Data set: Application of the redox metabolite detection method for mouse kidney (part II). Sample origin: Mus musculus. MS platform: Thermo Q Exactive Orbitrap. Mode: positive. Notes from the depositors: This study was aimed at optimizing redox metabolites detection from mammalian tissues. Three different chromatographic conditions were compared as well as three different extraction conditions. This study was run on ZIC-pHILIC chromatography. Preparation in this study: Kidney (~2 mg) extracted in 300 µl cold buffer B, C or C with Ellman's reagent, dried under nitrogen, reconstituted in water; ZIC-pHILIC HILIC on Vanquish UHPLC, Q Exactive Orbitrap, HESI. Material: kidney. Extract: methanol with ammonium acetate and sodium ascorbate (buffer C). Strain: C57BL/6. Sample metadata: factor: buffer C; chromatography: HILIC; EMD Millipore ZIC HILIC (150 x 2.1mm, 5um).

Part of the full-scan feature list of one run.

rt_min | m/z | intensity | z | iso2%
3.87 | 261.144 | 2.9e5 | - | -
3.87 | 379.238 | 2.8e5 | 1 | -
3.87 | 291.064 | 1.3e5 | - | -
3.87 | 306.202 | 1.2e5 | - | -
3.87 | 318.227 | 1.0e5 | - | -
3.87 | 461.254 | 9.5e4 | - | -
3.87 | 219.080 | 8.7e4 | - | -
3.87 | 275.160 | 8.4e4 | - | -
3.87 | 141.091 | 7.6e4 | - | -
3.90 | 217.064 | 5.4e5 | - | -
3.90 | 295.032 | 3.7e5 | - | -
3.90 | 232.145 | 3.1e5 | - | -
3.90 | 118.123 | 3.1e5 | - | -
3.90 | 317.014 | 2.5e5 | - | -
3.90 | 272.070 | 1.5e5 | - | -
3.90 | 437.080 | 1.0e5 | - | -
3.90 | 336.092 | 8.6e4 | - | -
3.90 | 849.772 | 7.0e4 | - | -
3.92 | 150.112 | 1.0e6 | - | -
3.92 | 415.098 | 5.5e5 | 1 | -
3.92 | 233.151 | 1.7e5 | - | -
3.92 | 156.102 | 1.1e5 | - | -
3.92 | 158.118 | 8.8e4 | - | -
3.92 | 135.080 | 7.5e4 | - | -
3.94 | 212.103 | 7.8e5 | 1 | -
3.94 | 301.040 | 6.3e5 | 1 | -
3.94 | 128.071 | 3.9e5 | - | -
3.94 | 312.130 | 2.2e5 | - | -
3.94 | 439.102 | 1.6e5 | - | -
3.94 | 372.066 | 1.3e5 | - | -
3.94 | 850.784 | 1.2e5 | - | -
3.94 | 255.134 | 1.1e5 | - | -
3.94 | 229.056 | 1.0e5 | - | -
3.94 | 833.587 | 8.8e4 | - | -
3.94 | 167.107 | 7.8e4 | - | -
3.97 | 219.134 | 5.4e5 | - | -
3.97 | 143.081 | 4.7e5 | - | -
3.97 | 349.208 | 7.7e4 | - | -
3.99 | 341.101 | 2.2e5 | - | -
3.99 | 207.159 | 1.8e5 | - | -
3.99 | 874.785 | 1.5e5 | - | -
3.99 | 214.091 | 1.5e5 | - | -
3.99 | 260.124 | 1.2e5 | - | -
3.99 | 350.326 | 9.5e4 | - | -
3.99 | 131.162 | 9.4e4 | - | -
3.99 | 235.165 | 8.1e4 | - | -
3.99 | 357.213 | 7.8e4 | - | -
3.99 | 498.346 | 7.2e4 | - | -
4.02 | 113.035 | 6.0e5 | - | -
4.02 | 222.043 | 2.7e5 | - | -
4.02 | 253.093 | 2.4e5 | - | -
4.02 | 155.045 | 2.3e5 | - | -
4.02 | 254.069 | 1.9e5 | - | -
4.02 | 158.081 | 1.6e5 | - | -
4.02 | 156.998 | 1.2e5 | - | -
4.02 | 212.090 | 1.1e5 | - | -
4.02 | 371.316 | 8.5e4 | - | -
4.02 | 215.103 | 8.1e4 | - | -
4.02 | 424.342 | 7.3e4 | - | -
4.02 | 153.091 | 7.2e4 | - | -
4.02 | 812.544 | 7.2e4 | - | -
4.04 | 211.105 | 1.2e5 | - | -
4.04 | 193.053 | 1.1e5 | - | -
4.04 | 139.123 | 9.4e4 | - | -
4.04 | 236.106 | 8.1e4 | - | -
4.04 | 169.134 | 7.4e4 | - | -
4.07 | 260.160 | 6.9e5 | 1 | -
4.07 | 160.097 | 2.0e5 | - | -
4.07 | 191.039 | 1.5e5 | - | -
4.07 | 156.065 | 1.4e5 | - | -
4.07 | 192.045 | 1.1e5 | - | -
4.09 | 264.107 | 7.2e5 | - | -
4.09 | 212.039 | 2.0e5 | - | -
4.09 | 174.022 | 2.0e5 | - | -
4.09 | 282.142 | 8.7e4 | - | -
4.09 | 115.075 | 7.0e4 | - | -
4.12 | 124.087 | 9.0e5 | - | -
4.12 | 381.069 | 2.7e5 | - | -
4.12 | 213.030 | 2.5e5 | - | -
4.12 | 194.052 | 1.5e5 | - | -
4.12 | 254.007 | 1.4e5 | - | -
4.12 | 228.030 | 1.3e5 | - | -
4.12 | 162.076 | 1.3e5 | - | -
4.12 | 235.913 | 1.3e5 | - | -
4.12 | 235.012 | 1.2e5 | - | -
4.12 | 178.131 | 7.6e4 | - | -
4.14 | 268.104 | 4.7e5 | 1 | -
4.14 | 346.222 | 2.2e5 | - | -
4.14 | 192.048 | 1.2e5 | - | -
4.17 | 232.025 | 3.0e5 | - | -
4.17 | 229.004 | 1.3e5 | - | -
4.17 | 135.026 | 7.6e4 | - | -
4.19 | 276.180 | 1.1e6 | 1 | -
4.19 | 172.060 | 7.2e5 | 1 | -
4.19 | 230.066 | 3.0e5 | - | -
4.19 | 252.107 | 2.4e5 | - | -
4.19 | 232.081 | 1.1e5 | - | -
4.19 | 256.118 | 8.7e4 | - | -
4.22 | 88.022 | 1.0e6 | - | -
4.22 | 176.038 | 5.1e5 | - | -
4.22 | 251.077 | 4.5e5 | - | -
4.22 | 193.064 | 3.8e5 | - | -
4.22 | 296.135 | 2.0e5 | - | -
4.22 | 245.113 | 1.5e5 | - | -
4.22 | 199.108 | 1.2e5 | - | -
4.22 | 290.207 | 9.3e4 | - | -
4.22 | 118.086 | 8.0e4 | - | -
4.22 | 283.140 | 7.5e4 | - | -
4.22 | 197.128 | 7.4e4 | - | -
4.24 | 331.057 | 7.1e5 | - | -
4.24 | 186.076 | 2.6e5 | - | -
4.24 | 306.062 | 2.1e5 | - | -
4.24 | 340.102 | 1.8e5 | - | -
4.24 | 354.133 | 1.7e5 | - | -
4.24 | 318.202 | 1.5e5 | - | -
4.24 | 173.056 | 1.4e5 | - | -
4.24 | 437.346 | 7.8e4 | - | -
4.24 | 152.057 | 7.2e4 | - | -
4.27 | 262.176 | 3.6e5 | - | -
4.27 | 157.170 | 3.4e5 | - | -
4.27 | 265.175 | 3.2e5 | - | -
4.27 | 273.144 | 2.0e5 | - | -
4.27 | 369.149 | 2.0e5 | - | -
4.27 | 204.087 | 1.8e5 | - | -
4.27 | 489.398 | 1.0e5 | - | -
4.27 | 361.087 | 8.9e4 | - | -
4.27 | 620.437 | 7.6e4 | - | -
4.27 | 317.207 | 7.6e4 | - | -
4.29 | 171.076 | 9.5e5 | - | -
4.29 | 279.095 | 2.2e5 | - | -
4.29 | 347.031 | 1.9e5 | - | -
4.29 | 233.915 | 1.5e5 | - | -
4.29 | 532.385 | 7.8e4 | - | -
4.29 | 354.285 | 7.6e4 | - | -
4.29 | 143.154 | 7.1e4 | - | -
4.32 | 203.052 | 2.9e5 | - | -
4.32 | 258.074 | 2.8e5 | - | -
4.32 | 192.087 | 2.2e5 | - | -
4.32 | 184.097 | 1.7e5 | - | -
4.32 | 234.982 | 1.3e5 | - | -
4.32 | 157.097 | 1.2e5 | - | -
4.32 | 125.096 | 7.7e4 | - | -
4.34 | 202.107 | 4.0e5 | - | -
4.34 | 258.109 | 1.9e5 | - | -
4.34 | 190.053 | 1.0e5 | - | -
4.34 | 324.092 | 9.1e4 | - | -
4.34 | 295.069 | 8.7e4 | - | -
4.34 | 192.168 | 7.6e4 | - | -
4.34 | 208.191 | 7.1e4 | - | -
4.36 | 240.170 | 1.2e5 | - | -
4.36 | 226.074 | 1.0e5 | - | -
4.36 | 208.064 | 9.1e4 | - | -
4.36 | 293.207 | 9.0e4 | - | -
4.36 | 162.998 | 8.5e4 | - | -
4.36 | 361.208 | 7.5e4 | - | -
4.39 | 259.201 | 2.3e5 | - | -
4.39 | 220.109 | 1.8e5 | - | -
4.39 | 308.098 | 1.7e5 | - | -
4.39 | 243.061 | 1.6e5 | - | -
4.39 | 243.103 | 1.4e5 | - | -
4.39 | 366.141 | 1.3e5 | - | -
4.39 | 267.008 | 1.2e5 | - | -
4.39 | 381.187 | 1.1e5 | - | -
4.39 | 132.065 | 1.1e5 | - | -
4.39 | 252.090 | 8.2e4 | - | -
4.41 | 308.127 | 5.0e5 | - | -
4.41 | 177.106 | 4.4e5 | - | -
4.41 | 331.002 | 3.4e5 | - | -
4.41 | 136.056 | 3.3e5 | - | -
4.41 | 264.073 | 2.8e5 | - | -
4.41 | 246.145 | 2.1e5 | - | -
4.41 | 240.071 | 1.9e5 | - | -
4.41 | 160.079 | 1.5e5 | - | -
4.41 | 235.075 | 1.5e5 | - | -
4.41 | 246.114 | 1.2e5 | - | -
4.41 | 265.065 | 1.2e5 | - | -
4.41 | 285.200 | 1.1e5 | - | -
4.41 | 90.055 | 1.0e5 | - | -
4.41 | 191.066 | 8.5e4 | - | -
4.41 | 291.172 | 8.4e4 | - | -
4.41 | 207.080 | 8.4e4 | - | -
4.41 | 316.150 | 7.1e4 | - | -
4.44 | 271.092 | 4.0e5 | - | -
4.44 | 178.053 | 2.9e5 | - | -
4.44 | 878.816 | 1.2e5 | - | -
4.44 | 116.107 | 8.7e4 | - | -
4.44 | 172.170 | 8.6e4 | - | -
4.44 | 261.242 | 7.5e4 | - | -
4.44 | 74.099 | 7.0e4 | - | -
4.46 | 130.050 | 9.5e5 | - | -
4.46 | 143.081 | 7.3e5 | - | -
4.46 | 203.103 | 4.0e5 | - | -
4.46 | 355.172 | 2.8e5 | - | -
4.46 | 172.080 | 8.9e4 | - | -
4.46 | 177.149 | 8.1e4 | - | -
4.46 | 146.045 | 8.0e4 | - | -
4.46 | 347.150 | 7.5e4 | - | -
4.46 | 180.159 | 7.5e4 | - | -
4.49 | 176.092 | 1.0e6 | 1 | -
4.49 | 246.062 | 4.6e5 | - | -
